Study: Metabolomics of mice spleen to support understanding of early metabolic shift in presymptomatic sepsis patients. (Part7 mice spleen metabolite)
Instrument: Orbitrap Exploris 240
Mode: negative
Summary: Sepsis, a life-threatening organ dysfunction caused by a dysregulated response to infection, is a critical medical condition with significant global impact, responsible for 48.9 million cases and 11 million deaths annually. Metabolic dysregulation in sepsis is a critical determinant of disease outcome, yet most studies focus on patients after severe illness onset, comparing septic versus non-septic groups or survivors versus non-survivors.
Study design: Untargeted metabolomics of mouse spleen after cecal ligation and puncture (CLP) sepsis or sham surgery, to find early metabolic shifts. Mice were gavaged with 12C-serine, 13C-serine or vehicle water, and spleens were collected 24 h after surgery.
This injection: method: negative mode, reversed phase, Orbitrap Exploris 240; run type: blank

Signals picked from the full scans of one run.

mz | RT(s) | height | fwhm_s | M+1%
336.821 | 2 | 1.4e5 | 5 | -
100.934 | 3 | 5.1e5 | 4 | -
347.832 | 3 | 1.2e5 | 8 | -
211.918 | 6 | 6.4e5 | 12 | 3
177.957 | 6 | 5.1e5 | 15 | 4
207.837 | 6 | 2.4e5 | 8 | -
161.850 | 6 | 1.1e5 | 5 | -
203.886 | 6 | 1.1e5 | 8 | -
167.928 | 7 | 3.7e5 | 11 | -
169.925 | 7 | 1.5e5 | 10 | -
102.949 | 7 | 4.3e5 | 7 | -
133.907 | 8 | 1.1e5 | 11 | -
348.859 | 9 | 2.2e5 | 56 | -
233.931 | 9 | 1.5e5 | 58 | -
656.715 | 10 | 2.1e5 | 18 | 32
182.897 | 10 | 1.2e5 | 21 | -
274.859 | 10 | 1.0e5 | 53 | -
150.983 | 10 | 9.8e4 | 25 | -
146.939 | 11 | 2.3e6 | 20 | 2
231.932 | 11 | 6.1e5 | 61 | -
187.942 | 11 | 5.3e5 | 60 | -
326.830 | 11 | 2.3e5 | 15 | 12
307.856 | 11 | 2.1e5 | 53 | -
100.905 | 11 | 1.7e5 | 12 | -
143.935 | 11 | 1.6e5 | 55 | -
144.943 | 11 | 1.5e5 | 20 | -
236.930 | 11 | 1.1e5 | 55 | -
188.933 | 11 | 1.0e5 | 13 | -
554.720 | 11 | 9.8e4 | 10 | -
349.868 | 11 | 9.7e4 | 15 | -
145.931 | 11 | 2.5e6 | 17 | 2
304.869 | 11 | 2.4e5 | 55 | 15
511.793 | 11 | 2.3e5 | 52 | -
465.787 | 11 | 1.8e5 | 52 | 38
190.928 | 12 | 1.5e6 | 20 | 2
102.949 | 12 | 7.6e5 | 8 | -
336.859 | 12 | 6.6e5 | 12 | 9
180.900 | 12 | 4.1e5 | 24 | -
308.864 | 12 | 1.8e5 | 13 | -
170.871 | 12 | 1.7e5 | 28 | -
494.790 | 12 | 1.1e5 | 18 | 27
102.934 | 12 | 1.0e5 | 54 | -
98.907 | 13 | 3.9e5 | 13 | -
136.910 | 13 | 2.3e5 | 20 | -
172.868 | 13 | 1.2e5 | 25 | -
344.866 | 14 | 2.3e5 | 29 | 14
126.881 | 14 | 1.5e5 | 25 | -
132.868 | 15 | 1.9e6 | 24 | -
134.865 | 15 | 1.7e6 | 23 | -
155.874 | 15 | 7.8e5 | 24 | -
136.863 | 15 | 5.9e5 | 23 | -
232.764 | 15 | 2.2e5 | 18 | -
230.766 | 16 | 1.3e5 | 16 | -
157.872 | 17 | 5.3e5 | 23 | -
234.761 | 17 | 1.9e5 | 12 | -
159.869 | 18 | 1.2e5 | 25 | -
154.947 | 19 | 1.7e5 | 45 | -
196.941 | 19 | 1.2e5 | 47 | -
102.949 | 19 | 4.5e5 | 29 | -
198.936 | 20 | 1.0e6 | 50 | -
334.838 | 20 | 1.2e5 | 48 | 23
170.941 | 21 | 3.1e5 | 47 | -
197.940 | 23 | 1.2e5 | 33 | -
112.986 | 24 | 3.8e5 | 7 | -
461.795 | 26 | 1.3e5 | 50 | -
162.839 | 28 | 1.2e5 | 56 | -
112.986 | 29 | 4.0e5 | 5 | -
145.931 | 32 | 1.9e6 | 21 | -
207.931 | 32 | 8.8e5 | 52 | -
197.902 | 32 | 6.1e5 | 44 | -
137.899 | 32 | 5.8e5 | 57 | -
153.913 | 32 | 1.9e5 | 44 | -
315.864 | 32 | 1.0e5 | 44 | -
221.842 | 34 | 1.2e5 | 44 | -
112.986 | 35 | 4.2e5 | 5 | -
129.867 | 36 | 1.4e5 | 41 | -
205.840 | 37 | 4.7e5 | 38 | 2
187.874 | 37 | 2.1e5 | 39 | -
133.907 | 37 | 1.3e5 | 30 | -
215.868 | 38 | 1.7e6 | 41 | 2
161.850 | 38 | 1.8e5 | 39 | -
163.847 | 38 | 1.7e5 | 38 | -
189.871 | 38 | 1.5e5 | 38 | -
213.873 | 38 | 1.0e5 | 37 | -
68.996 | 39 | 2.5e5 | 8 | -
145.931 | 41 | 1.8e6 | 3 | 3
463.794 | 43 | 1.2e5 | 50 | -
225.897 | 49 | 2.2e6 | 44 | -
135.902 | 49 | 1.9e6 | 57 | -
145.931 | 49 | 1.9e6 | 14 | -
227.894 | 49 | 7.3e5 | 45 | -
163.941 | 49 | 2.5e5 | 53 | -
199.899 | 49 | 2.2e5 | 44 | -
179.936 | 49 | 1.7e5 | 53 | -
123.902 | 49 | 1.7e5 | 54 | -
91.912 | 49 | 1.0e5 | 57 | -
102.949 | 52 | 3.4e5 | 17 | 4
68.996 | 53 | 3.2e5 | 22 | -
235.926 | 54 | 2.4e6 | 58 | -
223.902 | 54 | 1.3e5 | 45 | -
125.873 | 55 | 1.4e6 | 42 | -
127.870 | 55 | 9.0e5 | 42 | 2
219.845 | 55 | 1.6e5 | 46 | -
238.875 | 55 | 1.2e5 | 34 | -
145.931 | 57 | 1.7e6 | 4 | -
112.986 | 58 | 5.7e5 | 26 | -
207.837 | 59 | 5.2e5 | 38 | -
209.834 | 59 | 1.9e5 | 37 | -
178.978 | 60 | 3.6e7 | 4 | 4
206.973 | 60 | 2.9e7 | 4 | 5
134.988 | 60 | 3.7e6 | 4 | 2
162.983 | 60 | 1.0e6 | 4 | 3
150.983 | 60 | 9.9e5 | 4 | -
246.965 | 60 | 6.7e5 | 4 | -
202.079 | 60 | 6.4e5 | 4 | 12
274.960 | 60 | 2.7e5 | 4 | -
294.947 | 60 | 2.7e5 | 3 | -
176.979 | 60 | 2.5e5 | 3 | -
192.993 | 60 | 2.4e5 | 3 | -
106.993 | 60 | 2.2e5 | 4 | -
266.952 | 60 | 2.1e5 | 3 | -
191.955 | 60 | 1.7e5 | 3 | -
222.985 | 60 | 1.6e5 | 4 | -
90.998 | 60 | 1.4e5 | 4 | -
204.974 | 60 | 1.2e5 | 3 | -
278.903 | 60 | 1.2e5 | 3 | -
194.990 | 60 | 9.6e4 | 3 | -
256.955 | 61 | 8.2e5 | 5 | -
210.950 | 61 | 3.3e5 | 5 | -
228.960 | 61 | 2.8e5 | 5 | -
174.956 | 61 | 1.9e6 | 4 | -
149.937 | 61 | 4.3e5 | 3 | -
146.961 | 61 | 3.7e5 | 4 | -
146.923 | 61 | 3.6e5 | 4 | -
102.934 | 61 | 3.2e5 | 4 | -
147.921 | 61 | 2.9e5 | 3 | -
193.927 | 61 | 1.5e5 | 2 | -
148.919 | 61 | 1.3e5 | 4 | -
192.929 | 61 | 1.2e5 | 4 | -
362.875 | 61 | 1.2e5 | 9 | -
104.929 | 61 | 1.2e5 | 4 | -
339.857 | 61 | 1.1e5 | 3 | -
103.931 | 61 | 1.1e5 | 2 | -
320.886 | 61 | 1.0e5 | 5 | -
180.973 | 62 | 2.2e6 | 4 | 4
152.978 | 62 | 4.0e5 | 4 | -
136.984 | 62 | 2.0e5 | 4 | -
112.986 | 65 | 1.7e6 | 4 | 2
155.874 | 65 | 1.2e6 | 3 | -
157.872 | 65 | 9.6e5 | 3 | -
394.891 | 65 | 4.1e5 | 2 | -
248.960 | 65 | 3.5e5 | 3 | -
159.869 | 65 | 2.0e5 | 3 | -
178.880 | 65 | 1.8e5 | 3 | -
326.903 | 65 | 1.8e5 | 2 | -
98.907 | 65 | 1.5e5 | 3 | -
258.916 | 65 | 1.3e5 | 3 | -
203.906 | 65 | 9.9e4 | 3 | -
134.865 | 67 | 1.0e6 | 7 | -
136.863 | 67 | 3.7e5 | 7 | -
116.929 | 67 | 2.3e5 | 66 | -
170.871 | 67 | 2.2e5 | 4 | -
189.871 | 67 | 1.9e5 | 6 | -
129.867 | 67 | 1.9e5 | 5 | -
172.868 | 67 | 1.6e5 | 4 | -
143.884 | 67 | 1.6e5 | 4 | -
128.878 | 67 | 1.5e5 | 5 | -
255.822 | 67 | 1.6e6 | 2 | -
257.819 | 67 | 1.6e6 | 2 | -
219.845 | 67 | 1.5e6 | 3 | -
205.840 | 67 | 1.1e6 | 3 | -
197.808 | 67 | 1.1e6 | 2 | -
160.842 | 67 | 1.1e6 | 3 | -
207.837 | 67 | 1.1e6 | 3 | -
132.868 | 67 | 1.1e6 | 7 | -
162.839 | 67 | 1.1e6 | 3 | -
221.842 | 67 | 1.0e6 | 5 | -
195.811 | 67 | 8.9e5 | 2 | -
259.816 | 67 | 5.0e5 | 2 | -
161.850 | 67 | 4.5e5 | 3 | -
163.847 | 67 | 4.4e5 | 3 | -
209.834 | 67 | 3.9e5 | 3 | -
164.836 | 67 | 3.5e5 | 5 | -
265.851 | 67 | 3.1e5 | 5 | -
168.836 | 67 | 2.2e5 | 5 | -
267.848 | 67 | 2.0e5 | 5 | -
223.839 | 67 | 1.8e5 | 3 | -
165.844 | 67 | 1.5e5 | 5 | -
172.958 | 67 | 1.3e5 | 3 | -
220.845 | 67 | 1.1e5 | 3 | -
217.851 | 67 | 1.1e5 | 5 | -
170.833 | 68 | 3.2e5 | 4 | -
172.830 | 68 | 1.8e5 | 5 | -
229.874 | 69 | 4.5e5 | 4 | -
68.996 | 69 | 2.9e5 | 9 | -
256.955 | 69 | 2.6e5 | 4 | -
178.815 | 69 | 2.4e5 | 3 | -
231.871 | 69 | 1.7e5 | 6 | -
176.817 | 69 | 1.5e5 | 3 | -
228.960 | 69 | 1.1e5 | 4 | -
180.813 | 69 | 1.0e5 | 5 | -
210.950 | 69 | 1.0e5 | 4 | -
239.903 | 70 | 2.1e5 | 6 | -
145.931 | 72 | 1.8e6 | 6 | -
125.873 | 72 | 1.6e6 | 5 | -
197.902 | 72 | 6.3e5 | 15 | -
129.936 | 72 | 3.2e5 | 4 | -
116.929 | 72 | 2.6e5 | 60 | -
219.863 | 72 | 2.3e5 | 5 | -
252.916 | 72 | 1.9e5 | 3 | -
242.888 | 72 | 1.6e5 | 3 | -
173.926 | 72 | 1.4e5 | 5 | -
144.923 | 72 | 1.2e5 | 5 | -
151.077 | 73 | 2.9e5 | 3 | -
205.014 | 74 | 7.2e5 | 3 | -
204.018 | 74 | 5.2e5 | 3 | -
159.008 | 74 | 2.8e5 | 3 | -
105.017 | 74 | 2.5e5 | 3 | -
185.875 | 74 | 2.4e5 | 4 | 17
239.911 | 74 | 1.9e5 | 3 | 23
249.940 | 74 | 1.8e5 | 3 | -
195.904 | 74 | 1.7e5 | 4 | 12
176.979 | 74 | 1.6e5 | 5 | -
222.985 | 74 | 1.6e5 | 5 | -
229.882 | 74 | 1.4e5 | 3 | -
104.021 | 74 | 1.2e5 | 3 | -
203.021 | 74 | 1.1e5 | 3 | -
231.879 | 74 | 1.1e5 | 3 | -
238.914 | 74 | 1.0e5 | 3 | -
68.996 | 76 | 3.9e5 | 4 | -
145.931 | 80 | 1.7e6 | 16 | -
215.905 | 82 | 4.2e5 | 3 | -
102.949 | 82 | 3.5e5 | 7 | -
217.902 | 82 | 2.7e5 | 3 | -
179.928 | 82 | 2.5e5 | 4 | -
68.996 | 83 | 4.8e5 | 6 | -
189.957 | 83 | 1.4e5 | 3 | -
132.868 | 84 | 9.9e5 | 5 | -
134.865 | 84 | 8.4e5 | 6 | -
215.160 | 84 | 5.0e5 | 3 | 8
155.874 | 84 | 4.5e5 | 17 | -
162.839 | 84 | 3.1e5 | 5 | 3
136.863 | 84 | 2.9e5 | 6 | -
136.910 | 84 | 2.5e5 | 4 | -
152.120 | 84 | 2.4e5 | 3 | -
126.881 | 84 | 2.2e5 | 4 | -
180.973 | 84 | 2.0e5 | 22 | -
170.871 | 84 | 1.9e5 | 5 | -
128.878 | 84 | 1.5e5 | 4 | -
172.868 | 84 | 1.3e5 | 5 | -
187.861 | 84 | 1.1e5 | 5 | -
98.907 | 84 | 1.1e5 | 5 | -
102.949 | 84 | 3.9e5 | 6 | -
160.842 | 84 | 3.2e5 | 5 | -
157.872 | 84 | 2.8e5 | 15 | -
256.955 | 84 | 1.2e5 | 13 | -
344.866 | 84 | 1.1e5 | 15 | 15
237.924 | 86 | 1.7e5 | 3 | -
254.976 | 86 | 9.7e4 | 3 | -
102.949 | 91 | 2.5e5 | 5 | -
235.926 | 93 | 4.2e6 | 6 | 4
225.897 | 93 | 3.6e6 | 31 | 3
145.931 | 93 | 3.2e6 | 10 | 2
135.902 | 93 | 2.8e6 | 172 | 1
215.869 | 93 | 2.1e6 | 155 | 2
207.931 | 93 | 9.3e5 | 191 | 4
68.996 | 93 | 4.4e5 | 7 | -
233.931 | 93 | 2.8e5 | 7 | -
163.941 | 93 | 2.6e5 | 191 | -
101.941 | 93 | 2.3e5 | 9 | -
219.863 | 93 | 2.3e5 | 156 | -
123.902 | 93 | 2.2e5 | 17 | -
223.902 | 93 | 2.1e5 | 144 | -
143.935 | 93 | 1.8e5 | 11 | -
100.934 | 93 | 1.7e5 | 4 | -
303.913 | 93 | 1.6e5 | 5 | -
248.904 | 93 | 1.6e5 | 11 | -
293.885 | 93 | 1.6e5 | 16 | -
133.907 | 93 | 1.5e5 | 46 | -
352.853 | 93 | 1.4e5 | 4 | -
315.864 | 93 | 1.2e5 | 4 | -
91.912 | 93 | 1.2e5 | 114 | -
252.916 | 93 | 1.1e5 | 16 | -
463.794 | 93 | 1.1e5 | 10 | 21
162.893 | 93 | 9.8e4 | 4 | 17
465.787 | 94 | 1.5e5 | 261 | -
656.715 | 94 | 1.4e5 | 10 | -
461.795 | 94 | 1.0e5 | 5 | 29
102.949 | 106 | 2.9e5 | 28 | -
68.996 | 110 | 3.6e5 | 7 | -
123.902 | 110 | 1.7e5 | 32 | -
68.996 | 114 | 4.1e5 | 6 | -
161.850 | 117 | 2.4e5 | 145 | -
187.874 | 129 | 2.2e5 | 155 | -
145.931 | 135 | 1.5e6 | 8 | -
68.996 | 136 | 3.2e5 | 9 | -
143.884 | 139 | 1.1e5 | 147 | -
133.907 | 139 | 1.1e5 | 13 | -
129.936 | 142 | 2.8e5 | 26 | -
116.929 | 142 | 2.4e5 | 29 | -
123.902 | 143 | 1.7e5 | 17 | -
189.871 | 143 | 1.5e5 | 156 | -
213.873 | 143 | 1.3e5 | 154 | -
209.834 | 144 | 2.1e5 | 154 | -
129.867 | 144 | 1.7e5 | 155 | -
123.878 | 144 | 1.1e5 | 154 | -
133.907 | 145 | 1.1e5 | 8 | -
207.837 | 146 | 6.3e5 | 154 | -
205.840 | 146 | 6.0e5 | 154 | -
163.847 | 146 | 2.4e5 | 154 | -
68.996 | 151 | 3.5e5 | 4 | -
125.873 | 156 | 1.7e6 | 156 | -
127.870 | 156 | 1.1e6 | 156 | 3
123.902 | 158 | 1.6e5 | 7 | -
68.996 | 160 | 3.4e5 | 18 | -
145.931 | 166 | 1.6e6 | 28 | -
116.928 | 166 | 2.4e5 | 14 | -
145.931 | 177 | 1.7e6 | 13 | -
112.986 | 177 | 5.9e5 | 4 | -
145.931 | 183 | 1.5e6 | 6 | -
116.928 | 188 | 2.2e5 | 5 | -
145.931 | 192 | 1.7e6 | 15 | -
133.907 | 193 | 1.2e5 | 46 | -
68.996 | 197 | 3.3e5 | 12 | -
68.996 | 199 | 3.1e5 | 2 | -
133.907 | 202 | 1.2e5 | 13 | -
145.931 | 205 | 1.5e6 | 4 | -
68.996 | 211 | 3.3e5 | 14 | -
116.929 | 215 | 2.3e5 | 34 | -
133.907 | 222 | 1.2e5 | 15 | -
100.934 | 225 | 4.7e5 | 3 | -
129.936 | 225 | 3.2e5 | 5 | -
116.929 | 225 | 2.6e5 | 7 | -
173.926 | 225 | 1.4e5 | 8 | -
144.923 | 225 | 1.4e5 | 9 | -
85.947 | 225 | 1.0e5 | 5 | -
116.929 | 232 | 2.4e5 | 61 | -
153.913 | 232 | 1.7e5 | 173 | -
133.907 | 232 | 9.8e4 | 10 | -
286.081 | 241 | 2.6e5 | 5 | 6
160.842 | 241 | 2.4e5 | 6 | -
126.881 | 241 | 1.7e5 | 6 | -
276.052 | 241 | 1.4e5 | 4 | -
128.878 | 241 | 1.1e5 | 7 | -
145.931 | 242 | 2.1e6 | 9 | -
285.073 | 242 | 1.3e6 | 4 | -
68.996 | 242 | 5.7e5 | 8 | -
380.224 | 242 | 5.0e5 | 4 | 18
275.044 | 242 | 3.4e5 | 4 | -
426.230 | 242 | 3.2e5 | 4 | 18
353.060 | 242 | 2.2e5 | 4 | 16
331.078 | 242 | 2.0e5 | 4 | 8
241.083 | 242 | 1.9e5 | 4 | -
284.066 | 242 | 1.8e5 | 4 | -
494.218 | 242 | 1.8e5 | 3 | 18
444.011 | 242 | 1.6e5 | 4 | 31
379.218 | 242 | 1.5e5 | 4 | -
399.065 | 242 | 1.4e5 | 4 | 13
606.944 | 242 | 1.3e5 | 4 | 26
265.015 | 242 | 1.2e5 | 4 | -
277.041 | 242 | 1.0e5 | 4 | -
162.839 | 243 | 2.3e5 | 6 | -
343.995 | 244 | 9.6e4 | 27 | -
145.931 | 249 | 2.0e6 | 5 | -
137.899 | 249 | 6.1e5 | 113 | -
199.899 | 249 | 2.0e5 | 174 | -
123.902 | 249 | 2.0e5 | 171 | -
511.793 | 249 | 1.5e5 | 262 | -
656.715 | 249 | 1.2e5 | 86 | -
100.934 | 249 | 2.0e5 | 9 | -
129.936 | 249 | 1.9e5 | 8 | -
252.916 | 249 | 1.1e5 | 32 | -
145.931 | 252 | 2.2e6 | 82 | -
137.899 | 252 | 7.0e5 | 81 | -
293.885 | 252 | 1.4e5 | 55 | -
133.907 | 252 | 1.3e5 | 45 | -
352.853 | 252 | 1.0e5 | 20 | -
307.856 | 255 | 2.2e5 | 88 | -
453.786 | 255 | 9.5e4 | 86 | 18
68.996 | 258 | 4.9e5 | 11 | -
102.949 | 258 | 3.4e5 | 24 | -
68.996 | 262 | 4.7e5 | 4 | -
68.996 | 276 | 5.2e5 | 14 | -
102.949 | 276 | 3.6e5 | 20 | -
68.996 | 280 | 4.8e5 | 3 | -
134.865 | 283 | 3.6e5 | 80 | -
136.863 | 284 | 1.4e5 | 79 | -
68.996 | 288 | 5.4e5 | 11 | -
102.949 | 291 | 3.4e5 | 18 | -
68.996 | 297 | 5.6e5 | 7 | -
133.907 | 298 | 9.9e4 | 13 | -
338.859 | 304 | 1.0e5 | 86 | -
229.874 | 313 | 2.8e5 | 82 | -
326.830 | 317 | 2.0e5 | 53 | -
231.871 | 319 | 1.1e5 | 79 | -
211.918 | 322 | 3.3e5 | 43 | -
148.879 | 322 | 1.2e5 | 72 | -
207.837 | 326 | 6.0e5 | 86 | -
163.847 | 326 | 2.3e5 | 86 | -
161.850 | 326 | 2.3e5 | 86 | -
